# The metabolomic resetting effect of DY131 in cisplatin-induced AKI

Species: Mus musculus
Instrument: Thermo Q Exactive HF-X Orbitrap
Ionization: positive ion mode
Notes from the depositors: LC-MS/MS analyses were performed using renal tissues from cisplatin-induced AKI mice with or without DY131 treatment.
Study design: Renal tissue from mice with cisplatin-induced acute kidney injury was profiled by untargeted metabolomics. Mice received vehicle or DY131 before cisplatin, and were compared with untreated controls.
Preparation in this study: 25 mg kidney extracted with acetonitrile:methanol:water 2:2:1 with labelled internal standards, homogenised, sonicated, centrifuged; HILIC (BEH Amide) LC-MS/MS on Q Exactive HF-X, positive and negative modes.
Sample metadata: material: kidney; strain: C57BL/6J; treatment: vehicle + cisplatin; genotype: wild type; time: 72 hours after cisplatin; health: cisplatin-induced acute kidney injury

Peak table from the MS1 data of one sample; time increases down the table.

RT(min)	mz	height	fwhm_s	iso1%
0.15	169.1	1.8e5	5	-
0.15	182.1	2.2e4	11	-
0.15	292.1	8.9e3	21	-
0.15	220.2	6.7e3	6	-
0.16	137.0	2.4e5	5	-
0.18	85.1	9.0e4	11	-
0.18	184.1	1.1e4	23	-
0.18	235.1	6.0e3	10	-
0.21	124.1	9.5e4	9	-
0.22	183.1	9.4e3	21	-
0.24	137.0	2.3e5	5	-
0.24	251.1	7.6e3	16	-
0.24	217.1	7.0e3	9	-
0.24	189.1	6.4e3	8	-
0.24	435.2	5.9e3	7	-
0.26	208.2	2.0e5	15	-
0.26	268.1	2.0e4	22	-
0.26	352.3	1.1e4	16	-
0.27	237.2	4.0e4	31	-
0.27	190.1	6.5e3	6	-
0.29	420.3	6.3e3	6	-
0.30	113.1	9.8e4	20	-
0.30	187.1	5.5e4	32	-
0.30	182.1	1.7e4	4	-
0.30	296.3	6.6e3	11	-
0.32	124.1	1.0e5	22	-
0.32	142.1	8.4e4	18	-
0.32	131.1	1.1e4	8	-
0.32	216.1	9.2e3	12	-
0.34	137.0	2.3e5	13	-
0.34	194.2	1.3e5	14	-
0.34	85.1	9.5e4	5	-
0.34	198.2	1.4e4	12	-
0.34	223.1	8.5e3	6	-
0.35	294.2	8.7e3	6	-
0.37	256.3	6.9e4	9	-
0.37	163.1	5.4e4	4	-
0.38	429.4	2.8e5	4	33
0.38	491.3	9.5e4	4	32
0.40	155.1	5.7e4	5	-
